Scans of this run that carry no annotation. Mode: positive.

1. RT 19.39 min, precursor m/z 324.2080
306.1620:100 256.0611:37 307.1381:24 238.0831:22 239.1190:6 257.0441:6

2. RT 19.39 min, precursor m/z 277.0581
249.0900:100 233.1381:58 232.1641:33 248.0181:22 221.1721:16 201.2060:11 251.8070:10 235.0730:10 271.1650:8 273.9751:8 265.0720:7 114.8610:5 250.7770:5

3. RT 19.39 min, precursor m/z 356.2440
338.1911:100 328.2421:76 339.1960:39 329.1631:31 310.2211:19 314.1371:17 275.1081:17 267.1920:13 295.1851:13 311.2910:12 312.1320:11 299.1291:11 269.2631:11 326.1331:9

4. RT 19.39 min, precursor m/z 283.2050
239.1301:100 265.1731:90 255.1690:78 241.1251:35 266.0240:35 211.0481:29 256.0720:28 240.0601:22 213.1921:20 254.0571:19 247.1160:19 237.1291:17 227.1031:16 133.1150:16

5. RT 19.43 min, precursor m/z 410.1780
291.0641:100 292.0230:18 263.0800:15 309.0461:11 392.1341:9

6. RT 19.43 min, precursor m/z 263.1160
206.1170:100 235.1041:62 207.1050:50 221.0761:16 236.0930:15 234.1161:14 208.1040:11 205.1911:10 217.0971:10 180.1431:8 233.0721:6 245.0591:5 232.0261:4 193.0771:3

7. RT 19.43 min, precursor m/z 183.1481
155.1641:100 138.1391:93 127.1311:12 156.0701:10 70.0081:5 139.1741:4

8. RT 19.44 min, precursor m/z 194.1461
166.2091:100 69.9911:83 165.0411:48 167.1010:44 175.0981:39 152.0560:31 151.0510:24 179.0160:15 176.1020:13 153.1010:12 137.1071:11 123.9421:10 138.0871:10 189.9961:9

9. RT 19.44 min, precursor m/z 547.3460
529.2941:100 530.3231:51 279.1910:38 375.3081:28 435.3191:27 547.3470:21 528.3091:20 291.1121:17 519.2291:13 459.2501:12 376.2501:11 277.0970:10 322.3730:10 511.3661:9

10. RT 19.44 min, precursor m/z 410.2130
335.2591:100 382.2050:11 392.2010:10 393.1100:9 317.3210:9 383.2050:7 328.2141:5 367.2440:5 336.1520:4 364.2220:4 280.1230:3

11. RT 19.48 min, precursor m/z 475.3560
457.3881:100 439.3741:52 421.3021:17 458.3290:16 440.3441:8 371.2271:8 353.3420:4 249.2061:3

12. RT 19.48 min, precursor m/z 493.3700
475.3680:100 457.3400:58 439.3781:27 474.5751:8 421.3210:7 476.2961:4

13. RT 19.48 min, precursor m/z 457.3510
439.3410:100 421.3470:29 371.2971:21 440.2961:20 353.2350:7 422.3930:6 287.2870:5 372.2691:4 299.2071:3

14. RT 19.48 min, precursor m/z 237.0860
209.0391:100 227.1330:30 210.0011:15 228.1311:5

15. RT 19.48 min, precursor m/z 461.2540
433.3170:100 183.1131:51 443.2710:39 442.2870:25 279.2220:21 415.3451:19 293.2831:17 277.2551:15 346.2471:11 405.2641:8 425.2120:7 307.1520:6 434.3951:6 251.2311:6

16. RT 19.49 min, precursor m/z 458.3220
440.3761:100 441.2831:43 372.3891:21 422.2691:17 430.3201:10 415.2110:7 414.2760:6 164.1600:6 354.2570:6 431.1761:6 412.1991:4 163.1531:4 176.9890:4 399.3671:4

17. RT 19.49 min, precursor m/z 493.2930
475.2810:100 372.2470:23 476.2241:14 400.2071:11 315.2721:9 457.3441:9 179.0551:9 474.3031:6 373.1581:4 447.2411:4 439.3730:4 161.9821:4

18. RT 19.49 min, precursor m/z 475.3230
457.3130:100 447.2671:62 439.3671:49 448.2551:18 372.2550:15 458.2910:15 429.2411:14 421.3430:12 371.2880:8 440.4601:8 456.2010:7 323.1590:6 373.2600:5 314.3050:5

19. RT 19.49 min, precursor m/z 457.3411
439.3831:100 421.2920:39 371.3150:14 438.3491:12 353.3701:9 440.3210:8 333.2931:8 202.1731:5 231.1690:5 193.1900:5 295.3680:4 249.0731:4 135.1701:4 285.0341:4

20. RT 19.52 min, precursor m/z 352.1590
324.1600:100 306.1430:56 325.1090:16 307.1040:9

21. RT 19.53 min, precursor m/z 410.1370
291.0881:100 292.0591:18 263.1281:14 309.1501:12 392.1360:11

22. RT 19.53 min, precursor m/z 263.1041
206.0811:100 235.1031:50 207.1150:50 236.0860:18 234.1191:12 205.1721:12 221.0621:12 217.1080:10 208.1121:10 245.0901:8 180.0390:8 233.1281:5 222.0151:4 232.0810:4

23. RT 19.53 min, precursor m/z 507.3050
489.3161:100 471.3751:44 453.3641:18 488.2601:13 490.1960:8 478.1180:4 239.1301:4 211.1660:4 317.2971:4 435.3050:3 479.2451:3

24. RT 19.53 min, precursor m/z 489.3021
471.3451:100 453.2331:36 435.2881:10 470.4321:9 221.1941:7 472.1320:5 403.2291:4 239.2200:4

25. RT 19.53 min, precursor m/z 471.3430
453.3470:100 385.3251:43 435.3401:36 454.1510:26 386.3541:15 217.1191:11 301.2901:10 375.1790:9 163.1761:8 327.1750:7 367.2870:6 247.2281:6 211.0211:6 149.1851:5

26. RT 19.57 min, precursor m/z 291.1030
263.1010:100 281.0941:24 264.0181:11 282.1411:3

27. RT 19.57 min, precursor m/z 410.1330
291.1331:100 292.0681:20 263.0901:13 392.0721:11 309.1050:9 264.0191:3

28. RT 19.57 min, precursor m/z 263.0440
206.0881:100 235.1231:59 207.1570:51 236.0061:15 221.0860:13 217.1161:11 234.1530:11 208.1251:10 205.0641:8 180.1660:7 245.1561:5 233.1691:4 232.0891:4 193.1541:3

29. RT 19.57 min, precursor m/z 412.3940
337.2990:100 319.3011:29 338.2270:12 227.2381:6 394.2501:5 241.2491:5 295.3181:4 213.2531:4 309.2981:4 320.2700:3 158.1551:3

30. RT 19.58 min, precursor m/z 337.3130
319.2411:100 209.1951:23 227.1851:14 320.2250:8 309.2570:3

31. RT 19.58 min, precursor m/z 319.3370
209.2131:100 210.2150:18 263.1631:14 223.1261:13 237.1760:13 277.2001:8 304.2640:7 249.2321:7 211.2011:6 291.2251:5 264.0760:4 195.1701:4 225.1891:4 235.1781:4

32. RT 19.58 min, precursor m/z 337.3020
319.3010:100 209.2040:17 227.2000:12 320.2061:9 309.2830:8 187.1611:6 293.2630:5 223.1861:4 255.2211:4 225.2241:4 295.2690:4 281.2381:4 241.1981:4 237.2111:4

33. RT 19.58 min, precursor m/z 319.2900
209.1621:100 263.2061:34 223.2201:25 237.1661:23 277.2071:19 249.1721:15 210.1641:13 211.1990:11 225.1801:11 291.2531:10 264.1521:7 195.1371:7 235.1601:7 304.2431:7

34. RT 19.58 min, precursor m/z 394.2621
319.2271:100 366.2541:48 320.2050:33 293.1920:23 263.1161:13 367.2251:13 348.2991:12 376.1971:12 237.1761:9 223.1241:8 335.1230:7 375.2361:7 338.2350:7 321.1901:6

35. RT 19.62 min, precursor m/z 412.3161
337.2751:100 319.2541:25 338.2420:11 394.2291:6 227.2090:5 241.2531:5 213.2520:4 295.2610:3

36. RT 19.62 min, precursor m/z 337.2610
319.2411:100 209.2151:28 320.1941:16 227.2291:15 255.1541:6 187.1111:5 237.2151:4 223.1080:4 225.2581:4 215.1471:4 239.2181:4 241.1800:4 281.1851:4

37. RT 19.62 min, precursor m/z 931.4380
412.3060:100 466.3221:89 430.2861:85 448.2180:62 337.2510:29 319.2621:12 413.2921:4

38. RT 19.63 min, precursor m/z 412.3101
337.3061:100 319.2740:25 338.2930:11 213.2261:5 241.2081:5 227.1831:5 309.2670:4 394.2511:4 158.0260:3 293.2431:3 295.1170:3

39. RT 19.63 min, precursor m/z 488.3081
470.2450:100 413.2940:78 471.2240:19 414.2560:12 452.2761:11 395.2480:7

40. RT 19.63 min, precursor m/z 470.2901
452.1931:100 395.2440:62 453.2161:34 396.1821:16 377.2921:3 394.3511:3

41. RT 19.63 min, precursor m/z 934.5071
467.2731:100 432.2371:87 413.3151:81 431.3040:78 414.2731:75 450.3660:67 468.1891:66 449.2551:51 412.2401:49 466.2811:44 469.1850:40 430.2170:27 433.2191:23 451.2791:23

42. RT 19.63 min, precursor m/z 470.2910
452.2471:100 395.2241:52 453.2061:37 396.2111:12 434.1591:5 394.2551:4 339.1981:4

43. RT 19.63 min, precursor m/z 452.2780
377.1820:100 434.2531:83 435.2750:32 376.2310:29 394.2420:23 408.2220:18 378.1060:18 395.2991:14 433.3621:10 407.0820:7 309.2080:6 343.2151:6 197.2321:5 405.1990:5

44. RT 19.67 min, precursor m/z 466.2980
430.2831:100 448.2031:82 412.2570:28 449.3040:6 431.2931:6

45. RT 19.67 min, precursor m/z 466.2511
430.3331:100 448.2980:73 412.3130:24

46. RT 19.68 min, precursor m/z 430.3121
412.3081:100 413.2970:21 337.2740:11

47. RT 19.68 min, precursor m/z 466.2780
430.2661:100 448.2870:78 412.2151:22 447.5471:10 431.2321:6 448.9980:4

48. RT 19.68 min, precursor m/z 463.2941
445.3401:100 427.2700:37 446.3101:11 428.2841:10 435.2151:7 418.2520:6 436.2050:5 417.2050:4

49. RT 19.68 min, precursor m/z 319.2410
209.1791:100 210.1551:20 263.1721:17 249.1831:15 277.1980:12 237.2081:11 223.1091:9 291.1790:8 304.2171:6 211.1321:6 264.1880:5 251.1741:5 235.1560:5 238.1411:5

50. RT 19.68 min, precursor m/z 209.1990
194.1211:100 179.0841:32 167.1251:32 181.1201:31 195.0950:20 180.1151:18 168.0611:9 165.0191:7 193.1670:6 192.2050:6 182.1250:5 166.0450:4 202.0821:4

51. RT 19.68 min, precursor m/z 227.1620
209.2120:100 183.1091:81 185.2101:45 171.1330:26 155.1981:26 157.1331:20 184.0880:20 210.1050:17 145.0391:9 158.0450:7 159.0540:6 200.1751:6 213.0111:6 170.0471:5

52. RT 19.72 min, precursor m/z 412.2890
337.2691:100 319.2421:23 338.2450:11 394.2831:6 227.1750:6 241.1981:5 309.2470:3 295.2401:3

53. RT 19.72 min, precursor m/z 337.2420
319.2391:100 209.0941:24 227.0731:12 320.1611:11 223.2311:4 225.1330:4

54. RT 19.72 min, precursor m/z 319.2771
209.1511:100 210.1170:20 263.1781:16 223.1110:16 237.1851:14 249.1300:11 304.2761:10 277.2370:9 181.1090:5 167.0161:5 225.1340:5 207.0791:5 197.0560:4 195.0921:4

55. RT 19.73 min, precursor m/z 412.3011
337.2830:100 319.2411:27 338.2461:24 320.2461:9 295.2301:6 309.2530:5 394.2920:4 241.1841:4 227.2111:4 213.1001:3

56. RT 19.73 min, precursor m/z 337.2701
319.2381:100 209.1441:15 227.1671:12 320.2280:7 309.2701:7 187.1290:7 293.2121:5 225.2501:4 255.1830:4 281.1480:4 241.1791:4 223.1831:3

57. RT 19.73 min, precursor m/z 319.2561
209.1691:100 263.1981:31 277.2101:23 237.2161:22 223.2131:21 249.1620:16 225.1271:12 264.0911:10 211.1581:10 210.0770:9 235.2161:9 291.1140:8 195.1911:7 197.1730:6

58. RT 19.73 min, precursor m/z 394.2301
319.3411:100 366.2601:53 320.1910:21 293.2150:20 321.1001:14 338.0811:13 348.2070:13 263.0260:11 294.1731:11 367.3260:9 209.1440:9 183.2260:8 299.2161:7 215.1330:7

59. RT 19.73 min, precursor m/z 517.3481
499.3151:100 500.2721:42 498.2821:16 481.3210:8 459.1600:8 472.2230:7 489.2251:7 471.1620:6 473.3411:5 403.1320:4 371.0591:4 501.3221:4 482.2201:4 490.1631:4

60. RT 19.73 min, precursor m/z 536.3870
518.3640:100 519.3110:59 517.3511:28 520.8940:4 194.1821:4

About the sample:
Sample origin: Trichophyton erinacei
Acquired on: Orbitrap Fusion
Material: culture broth extract
Strain: IMI 101051
Extract: HP-20 resin, acetone eluate
Medium: Sabouraud dextrose broth
Dataset: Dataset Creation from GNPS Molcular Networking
